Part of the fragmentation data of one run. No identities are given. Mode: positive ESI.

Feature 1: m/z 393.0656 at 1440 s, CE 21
149.024:999 150.027:702 166.886:568 313.764:533 320.832:638 327.347:503 393.069:574

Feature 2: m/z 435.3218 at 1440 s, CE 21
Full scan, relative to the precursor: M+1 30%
80.948:900 95.872:871 136.139:826 343.424:930 347.223:999 390.840:922

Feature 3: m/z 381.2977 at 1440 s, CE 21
60.080:325 61.499:356 141.660:341 166.713:343 183.503:311 201.027:330 238.649:366 381.297:999

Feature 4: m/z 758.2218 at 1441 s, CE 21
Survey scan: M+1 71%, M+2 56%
149.045:83 167.055:26 203.086:152 221.085:61 225.043:71 239.095:84 270.959:21 281.051:106 299.062:280 341.018:56 344.978:28 355.071:163 359.029:167 415.036:134 424.770:25 429.087:150 503.108:116 758.221:999

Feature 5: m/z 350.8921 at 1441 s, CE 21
128.118:175 136.929:146 202.078:999 229.090:134 249.886:199 291.934:215 308.934:189 309.944:616 333.390:161 339.918:180 350.893:340

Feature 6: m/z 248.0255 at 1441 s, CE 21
77.088:103 104.065:100 117.883:90 129.978:108 138.846:99 174.973:117 202.078:545 248.025:999

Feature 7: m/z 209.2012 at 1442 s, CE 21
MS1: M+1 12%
58.920:18 73.032:21 114.932:23 149.023:32 202.077:99 203.082:21 209.201:999

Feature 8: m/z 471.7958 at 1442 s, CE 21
52.020:190 70.892:199 162.100:162 163.826:174 202.078:999 269.986:195

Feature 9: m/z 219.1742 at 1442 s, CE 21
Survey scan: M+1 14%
202.078:327 203.083:63 219.174:999

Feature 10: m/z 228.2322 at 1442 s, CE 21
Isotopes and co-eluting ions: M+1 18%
70.058:48 108.113:52 132.870:54 202.078:272 228.232:999

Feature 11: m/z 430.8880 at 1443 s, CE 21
67.058:143 98.984:220 127.920:157 158.964:465 164.921:188 202.078:999 410.934:169

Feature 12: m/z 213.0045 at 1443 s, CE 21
57.993:207 98.926:199 140.144:373 196.849:197 202.077:999

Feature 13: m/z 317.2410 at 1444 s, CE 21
50.065:130 53.036:126 72.053:133 102.128:502 125.892:189 134.872:134 169.977:151 203.086:999

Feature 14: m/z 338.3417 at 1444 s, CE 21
50.958:155 95.914:141 156.979:153 224.015:151 315.391:151 338.342:999

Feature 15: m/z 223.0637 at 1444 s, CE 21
130.863:137 149.024:206 223.064:999

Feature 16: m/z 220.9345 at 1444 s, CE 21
56.997:243 67.945:197 90.977:999 141.143:182 144.819:211 193.123:237

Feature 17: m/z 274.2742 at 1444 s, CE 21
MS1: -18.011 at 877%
53.882:134 89.191:144 165.410:151 274.274:999

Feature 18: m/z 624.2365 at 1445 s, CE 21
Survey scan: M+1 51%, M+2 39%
79.947:142 87.013:140 149.990:162 193.960:146 203.085:999 219.955:158 221.085:195 248.977:147 295.103:316 345.764:160 376.357:152 414.911:164 624.238:552

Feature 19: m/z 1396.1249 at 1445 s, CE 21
203.086:999 399.912:162 576.003:156 1185.481:171

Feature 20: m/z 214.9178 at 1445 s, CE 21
74.097:999 154.159:875 158.027:910 214.919:708

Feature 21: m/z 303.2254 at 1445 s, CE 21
56.951:133 75.043:137 75.929:148 102.128:222 203.085:999

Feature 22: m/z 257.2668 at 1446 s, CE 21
51.004:57 90.938:64 150.153:53 195.012:74 203.085:324 257.267:999

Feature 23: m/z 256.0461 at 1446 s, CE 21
67.944:72 88.075:83 112.135:71 194.009:999 256.046:844

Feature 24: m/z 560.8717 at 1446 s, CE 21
158.964:999 191.197:739 201.217:860 287.071:859 314.151:781

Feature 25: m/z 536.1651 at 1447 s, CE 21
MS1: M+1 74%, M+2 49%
89.967:311 269.330:375 299.062:637 398.370:300 405.824:332 415.038:395 517.972:333 536.165:999

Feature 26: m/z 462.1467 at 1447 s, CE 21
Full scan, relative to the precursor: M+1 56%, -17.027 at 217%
88.992:127 93.861:128 99.107:129 180.931:126 203.086:999 348.334:130

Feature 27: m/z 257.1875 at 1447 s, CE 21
53.061:80 105.137:99 110.097:91 112.105:92 124.983:86 257.188:999

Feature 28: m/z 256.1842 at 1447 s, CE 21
61.977:13 194.009:119 202.839:15 256.184:999

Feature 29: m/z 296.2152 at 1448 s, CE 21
77.953:56 90.977:119 124.991:59 125.107:116 133.944:49 202.090:92 207.186:475 296.215:999

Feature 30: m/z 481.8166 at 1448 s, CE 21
58.989:146 80.958:179 87.973:155 151.961:158 203.085:999 451.195:169

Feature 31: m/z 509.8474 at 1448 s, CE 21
54.964:823 166.166:661 191.957:999 202.211:730

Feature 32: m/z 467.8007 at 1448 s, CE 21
66.999:161 136.870:136 185.106:134 201.053:142 203.086:999 285.175:141 338.156:144 343.818:139 353.228:154 408.787:205 415.811:162

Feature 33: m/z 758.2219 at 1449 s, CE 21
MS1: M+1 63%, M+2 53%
149.045:54 167.055:52 203.086:89 221.085:45 221.894:21 225.043:40 239.095:53 281.051:91 299.062:238 341.018:40 355.069:104 359.028:150 415.036:131 429.088:126 470.851:22 503.107:123 758.221:999

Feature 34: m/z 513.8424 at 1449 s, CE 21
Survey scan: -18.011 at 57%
61.932:133 84.064:134 110.056:156 128.131:176 203.085:999 436.863:150

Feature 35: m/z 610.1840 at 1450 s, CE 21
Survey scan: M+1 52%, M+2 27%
115.075:68 128.929:64 221.085:76 239.095:101 281.051:100 285.009:75 299.061:172 355.070:749 610.184:999

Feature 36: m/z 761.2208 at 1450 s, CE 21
85.109:68 184.073:425 187.091:73 212.016:87 357.150:73 444.416:80 761.221:999

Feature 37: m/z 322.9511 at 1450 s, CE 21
75.090:616 223.074:583 224.960:574 281.911:999

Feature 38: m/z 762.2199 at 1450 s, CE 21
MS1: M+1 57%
110.020:182 167.113:194 184.074:496 301.060:164 368.114:169 583.231:181 757.705:166 762.223:999

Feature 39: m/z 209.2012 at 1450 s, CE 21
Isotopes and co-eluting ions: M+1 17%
49.046:21 209.201:999

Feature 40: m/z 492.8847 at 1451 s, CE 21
102.128:999 153.104:140 158.964:436 361.975:138 369.940:154 432.301:171 443.522:147 463.934:179 492.883:222

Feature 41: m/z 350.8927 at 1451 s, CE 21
72.878:170 81.871:185 88.058:151 98.015:192 161.010:172 203.085:999 291.933:195 309.944:503

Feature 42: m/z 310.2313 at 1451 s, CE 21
101.012:140 120.006:165 125.107:194 153.881:135 162.806:176 172.022:140 203.086:999 207.186:459 258.729:154 310.231:864

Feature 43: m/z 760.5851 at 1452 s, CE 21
149.045:321 184.073:581 203.085:999 221.085:242 281.051:299 299.062:660 300.063:311 301.060:248 341.017:194 355.070:203 356.071:231 359.029:232 417.035:192 431.087:402 503.102:191 504.111:215 505.108:185 760.585:997

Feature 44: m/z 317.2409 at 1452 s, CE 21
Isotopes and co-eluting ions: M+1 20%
51.037:309 53.960:216 102.128:999

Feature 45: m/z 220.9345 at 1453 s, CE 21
72.996:223 75.987:200 76.968:211 90.977:999 91.096:221 92.058:220 220.934:424

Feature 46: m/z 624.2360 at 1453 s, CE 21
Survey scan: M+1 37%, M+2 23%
83.077:284 102.955:264 148.134:293 150.933:276 202.090:523 221.084:589 239.096:438 295.104:381 526.442:284 582.116:317 624.235:999

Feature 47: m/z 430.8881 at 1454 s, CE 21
60.975:152 67.974:137 98.984:446 141.011:140 158.964:262 202.078:999 348.009:136 359.075:137

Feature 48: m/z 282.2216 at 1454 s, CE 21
90.977:401 105.084:319 123.095:225 216.261:243 282.222:999

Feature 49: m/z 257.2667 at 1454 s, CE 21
74.942:72 179.081:70 183.891:78 196.005:72 202.078:456 257.267:999

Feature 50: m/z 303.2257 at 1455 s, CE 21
52.077:146 61.066:155 102.128:429 202.078:999 203.085:222 255.208:169

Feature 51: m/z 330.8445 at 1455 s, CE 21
60.004:186 67.938:186 202.077:999 203.085:285 220.749:178

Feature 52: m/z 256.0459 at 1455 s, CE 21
161.895:55 194.009:652 202.078:425 203.085:106 256.046:999

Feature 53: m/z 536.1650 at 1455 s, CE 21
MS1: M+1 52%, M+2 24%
109.133:135 130.923:141 202.078:999 203.083:209 299.062:344 519.141:183 536.164:439

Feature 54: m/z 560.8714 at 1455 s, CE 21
61.070:116 97.879:117 123.127:131 158.964:177 176.140:128 178.061:125 202.078:999 203.085:225 249.957:153 520.383:131

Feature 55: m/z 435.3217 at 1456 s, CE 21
90.915:138 97.063:139 179.173:146 202.078:999 203.086:228 271.753:144 274.012:202 281.189:146 312.040:155 314.174:158 316.682:138 342.954:138 408.999:151

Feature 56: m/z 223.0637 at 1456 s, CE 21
67.993:145 149.023:196 193.132:133 193.828:171 202.077:731 203.084:251 223.063:999

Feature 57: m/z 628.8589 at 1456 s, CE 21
86.119:147 202.078:999 203.084:158 389.240:173

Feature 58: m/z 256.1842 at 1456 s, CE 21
92.061:14 125.107:18 133.038:17 188.211:16 194.009:125 203.085:98 235.004:16 256.184:999

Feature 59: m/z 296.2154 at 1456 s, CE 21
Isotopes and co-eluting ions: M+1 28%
79.977:59 81.103:55 90.977:213 125.107:219 202.090:112 207.185:445 238.970:66 262.881:71 296.215:999

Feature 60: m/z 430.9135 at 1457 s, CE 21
62.077:443 72.990:388 98.984:999 156.830:403 158.964:695 238.182:422 383.183:417 424.003:522

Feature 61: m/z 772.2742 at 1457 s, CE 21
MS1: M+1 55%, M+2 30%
106.104:348 155.926:350 221.085:513 725.946:395 751.743:393 772.275:999

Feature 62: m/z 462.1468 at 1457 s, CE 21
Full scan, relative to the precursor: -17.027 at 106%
161.828:806 183.103:959 257.115:999 259.126:851

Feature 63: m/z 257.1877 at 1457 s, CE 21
77.965:100 85.932:84 201.972:93 235.200:91 257.188:999

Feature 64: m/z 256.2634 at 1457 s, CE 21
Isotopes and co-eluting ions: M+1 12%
140.890:12 194.009:114 256.263:999

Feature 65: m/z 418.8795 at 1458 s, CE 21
64.766:919 80.129:763 91.748:999 94.516:919 101.017:846 145.416:852 287.842:772 315.901:767 334.644:958

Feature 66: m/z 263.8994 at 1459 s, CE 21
66.296:999 82.394:765 95.260:943 116.379:713 125.734:758 134.219:922 135.796:745 147.587:883 159.316:789 202.222:786

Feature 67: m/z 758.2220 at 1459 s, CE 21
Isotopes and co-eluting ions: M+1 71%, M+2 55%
149.045:59 167.055:28 184.074:104 187.155:24 203.085:118 221.084:60 225.044:52 239.095:59 281.051:127 285.009:27 299.062:329 341.018:65 355.070:72 359.029:183 415.037:147 429.088:160 503.107:96 758.222:999

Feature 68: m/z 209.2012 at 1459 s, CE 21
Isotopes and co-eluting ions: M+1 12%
117.846:15 202.067:36 209.201:999

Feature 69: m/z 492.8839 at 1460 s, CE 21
54.931:151 75.919:134 79.872:152 102.128:999 112.117:130 135.043:139 158.964:450 363.798:159 382.898:133 492.884:206

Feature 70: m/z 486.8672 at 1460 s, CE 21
203.085:999 215.184:187 242.300:150 350.893:196 376.421:184 382.812:180 401.824:156

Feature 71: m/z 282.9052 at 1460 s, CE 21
65.047:874 77.105:860 89.060:999 201.918:805 232.036:736 278.116:799

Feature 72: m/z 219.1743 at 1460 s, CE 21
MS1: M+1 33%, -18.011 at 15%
76.075:61 77.042:52 155.042:51 203.085:329 219.174:999

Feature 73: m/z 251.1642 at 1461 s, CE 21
98.984:261 113.100:165 117.945:183 151.110:183 212.863:159 251.164:999

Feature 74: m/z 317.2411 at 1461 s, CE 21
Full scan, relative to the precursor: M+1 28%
102.128:999 198.235:276 223.154:333

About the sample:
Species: Homo sapiens; human cytomegalovirus
Acquired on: Thermo Orbitrap Exploris 240
Preparation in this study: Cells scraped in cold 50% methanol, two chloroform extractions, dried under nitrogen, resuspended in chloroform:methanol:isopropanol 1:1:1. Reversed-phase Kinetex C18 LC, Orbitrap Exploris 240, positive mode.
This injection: treatment: HCMV infection with vehicle (water); method: positive mode, reversed phase C18; material: cultured primary fibroblast cells; strain: primary human foreskin fibroblasts (HFF); time: 72 hours post infection
Project: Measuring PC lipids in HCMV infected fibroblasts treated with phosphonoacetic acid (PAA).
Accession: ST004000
